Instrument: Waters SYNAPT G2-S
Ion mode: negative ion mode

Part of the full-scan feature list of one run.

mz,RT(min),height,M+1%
179.145,7.55,5.0e2,-
265.108,7.55,4.4e2,-
222.114,7.57,7.1e2,-
218.983,7.57,6.5e2,-
385.188,7.57,6.1e2,-
257.084,7.57,5.7e2,-
203.156,7.57,4.6e2,-
196.024,7.57,4.4e2,-
178.949,7.57,4.2e2,-
259.108,7.59,1.7e3,-
487.218,7.59,8.5e2,-
265.145,7.59,8.2e2,-
307.192,7.59,6.0e2,-
230.986,7.59,5.3e2,-
266.140,7.59,4.4e2,-
327.217,7.60,1.9e3,-
351.140,7.60,1.5e3,-
305.056,7.60,1.0e3,-
609.071,7.60,8.8e2,-
341.157,7.60,7.8e2,-
329.090,7.60,6.2e2,-
272.882,7.60,5.4e2,-
102.949,7.60,5.2e2,-
534.840,7.60,4.9e2,-
437.049,7.60,4.3e2,-
292.986,7.60,4.2e2,-
397.220,7.62,1.5e3,-
192.103,7.62,6.7e2,-
332.111,7.62,6.2e2,-
239.076,7.62,5.6e2,-
191.020,7.62,5.2e2,-
136.041,7.62,5.2e2,-
208.134,7.62,5.1e2,-
518.869,7.62,5.0e2,-
326.166,7.64,7.7e2,-
181.124,7.64,6.5e2,-
643.264,7.64,5.6e2,-
677.059,7.64,5.1e2,-
409.247,7.66,8.7e2,-
319.978,7.66,7.9e2,-
281.621,7.66,7.5e2,-
285.161,7.66,7.1e2,-
164.928,7.66,6.2e2,-
393.150,7.66,5.0e2,-
313.201,7.66,4.5e2,-
467.081,7.67,1.0e3,-
305.178,7.67,8.2e2,-
271.142,7.67,6.9e2,-
239.165,7.67,5.8e2,-
186.121,7.67,5.5e2,-
549.085,7.67,4.9e2,-
304.154,7.67,4.9e2,-
327.178,7.69,1.9e3,25
443.155,7.69,1.1e3,-
268.125,7.69,8.0e2,-
89.025,7.69,7.1e2,-
465.136,7.69,7.0e2,-
308.151,7.69,5.0e2,-
173.082,7.69,4.2e2,-
375.183,7.69,4.2e2,-
391.160,7.72,1.9e3,-
289.061,7.72,1.4e3,-
318.011,7.72,1.2e3,-
330.979,7.72,7.7e2,-
327.162,7.72,5.9e2,-
301.165,7.74,1.9e3,-
459.147,7.74,9.1e2,-
309.101,7.74,7.0e2,-
428.218,7.74,6.0e2,-
493.098,7.74,5.8e2,-
321.605,7.74,4.9e2,-
272.882,7.74,4.8e2,-
339.179,7.75,1.9e3,-
296.977,7.75,1.8e3,-
318.979,7.75,1.1e3,-
411.202,7.75,6.2e2,-
487.255,7.75,6.2e2,-
276.124,7.75,5.4e2,-
211.134,7.77,1.7e3,-
319.114,7.77,1.2e3,-
285.158,7.77,8.3e2,-
357.152,7.77,7.5e2,-
224.563,7.77,5.2e2,-
157.123,7.77,4.8e2,-
493.274,7.79,1.1e3,-
616.222,7.79,7.6e2,-
355.172,7.79,6.9e2,-
478.261,7.79,6.6e2,-
230.986,7.79,6.0e2,-
328.221,7.79,5.5e2,-
137.025,7.79,4.9e2,-
429.209,7.79,4.8e2,-
454.260,7.81,1.1e3,-
290.093,7.81,7.8e2,-
507.289,7.81,7.5e2,-
321.170,7.81,7.3e2,-
599.213,7.81,6.9e2,-
629.249,7.81,6.8e2,-
591.315,7.81,6.4e2,-
261.106,7.81,6.4e2,-
870.482,7.81,5.9e2,-
294.171,7.81,4.5e2,-
311.222,7.82,1.2e3,-
561.260,7.82,1.1e3,-
307.158,7.82,8.4e2,-
481.096,7.82,7.9e2,-
401.218,7.82,7.5e2,-
379.209,7.82,6.7e2,-
292.134,7.82,6.6e2,-
623.087,7.82,6.2e2,-
184.985,7.82,5.9e2,-
562.253,7.82,4.7e2,-
266.141,7.82,4.5e2,-
399.094,7.84,1.5e3,-
589.300,7.84,1.3e3,-
377.198,7.84,6.5e2,-
278.140,7.84,6.3e2,-
290.140,7.84,5.9e2,-
481.280,7.84,5.5e2,-
736.199,7.84,5.1e2,-
1145.556,7.84,4.3e2,-
598.210,7.86,1.6e3,-
146.987,7.86,8.9e2,-
428.222,7.86,7.2e2,-
136.041,7.86,6.8e2,-
474.100,7.86,4.4e2,-
420.130,7.87,5.7e2,-
327.160,7.87,5.3e2,-
102.949,7.87,5.0e2,-
263.628,7.87,4.9e2,-
493.243,7.87,4.8e2,-
363.219,7.87,4.4e2,-
413.110,7.90,8.9e2,-
437.287,7.90,7.8e2,-
132.868,7.90,5.7e2,-
328.903,7.90,5.6e2,-
355.193,7.90,4.9e2,-
378.274,7.90,4.4e2,-
351.252,7.90,4.3e2,-
550.243,7.92,9.5e2,-
275.124,7.92,9.2e2,-
285.171,7.92,9.0e2,-
576.229,7.92,7.1e2,-
403.095,7.92,6.3e2,-
134.866,7.92,6.2e2,-
203.155,7.92,5.3e2,-
261.105,7.92,5.3e2,-
291.159,7.92,4.8e2,-
488.118,7.92,4.6e2,-
395.166,7.92,4.6e2,-
196.025,7.92,4.1e2,-
178.949,7.92,4.0e2,-
427.218,7.94,1.8e3,-
265.146,7.94,8.5e2,-
454.321,7.94,7.6e2,-
329.175,7.94,6.4e2,-
367.175,7.94,6.0e2,-
582.878,7.94,5.3e2,-
585.233,7.94,5.3e2,-
195.176,7.94,5.0e2,-
449.204,7.94,4.5e2,-
369.225,7.94,4.3e2,-
325.220,7.95,1.0e3,-
293.593,7.95,8.3e2,-
327.236,7.95,8.3e2,-
515.117,7.95,8.2e2,-
451.303,7.95,5.7e2,-
567.243,7.95,5.5e2,-
325.147,7.95,5.4e2,-
334.166,7.95,5.0e2,-
471.225,7.95,4.9e2,-
440.306,7.97,1.1e3,-
355.209,7.97,1.0e3,-
395.204,7.97,9.6e2,-
206.119,7.97,9.1e2,-
555.100,7.97,8.8e2,-
332.111,7.97,6.7e2,-
602.231,7.97,6.2e2,-
691.074,7.97,5.9e2,-
421.222,7.97,5.5e2,-
258.085,7.97,5.5e2,-
249.964,7.97,5.5e2,-
487.114,7.99,1.9e3,-
314.161,7.99,7.2e2,-
280.156,7.99,6.5e2,-
287.080,7.99,6.2e2,-
349.163,7.99,4.5e2,-
511.254,7.99,4.1e2,-
445.243,8.01,1.9e3,-
253.065,8.01,1.4e3,-
507.291,8.01,6.9e2,-
535.321,8.01,6.1e2,-
451.140,8.01,5.6e2,-
157.123,8.01,5.4e2,-
295.116,8.01,5.2e2,-
183.139,8.02,1.6e3,-
343.230,8.02,1.2e3,-
409.251,8.02,9.9e2,-
286.210,8.02,7.0e2,-
266.140,8.02,5.4e2,-
